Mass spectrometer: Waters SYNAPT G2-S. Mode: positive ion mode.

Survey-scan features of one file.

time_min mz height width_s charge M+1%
7.81 385.178 8.6e2 61 1 42
7.81 443.201 8.2e2 20 - -
7.81 165.991 3.7e2 109 - -
7.87 100.957 1.6e3 155 - -
7.87 288.921 4.3e2 64 - -
7.87 126.960 4.0e2 112 - -
7.87 303.191 3.3e2 20 - -
7.87 333.201 3.3e2 31 - -
7.87 308.199 3.2e2 40 - -
7.87 186.185 3.1e2 28 - -
7.87 277.141 2.0e2 56 - -
7.94 239.162 1.6e3 21 - -
7.94 337.235 1.0e3 23 - -
7.94 285.203 8.9e2 16 - -
7.94 510.259 5.4e2 20 - -
7.94 174.090 3.6e2 128 - -
7.94 133.975 2.4e2 21 - -
7.94 362.926 2.3e2 31 - -
7.94 349.178 2.1e2 23 - -
8.00 286.311 1.1e3 28 - -
8.00 253.141 1.0e3 12 - -
8.00 237.146 5.0e2 31 - -
8.00 488.277 4.2e2 33 - -
8.08 351.214 1.3e3 25 - -
8.08 295.225 2.3e2 28 - -
8.08 323.219 2.2e2 28 - -
8.14 115.964 1.5e3 137 - -
8.14 133.063 1.1e3 132 - -
8.14 194.118 9.5e2 169 - -
8.14 436.344 8.5e2 25 - -
8.14 226.159 3.8e2 56 - -
8.14 367.244 3.8e2 25 - -
8.14 466.297 3.7e2 36 - -
8.14 292.224 2.4e2 28 - -
8.14 630.210 2.2e2 41 - -
8.14 136.047 2.1e2 33 - -
8.14 167.986 2.1e2 40 - -
8.14 116.972 1.9e2 33 - -
8.20 372.346 1.8e3 20 - -
8.20 249.181 1.2e3 48 1 19
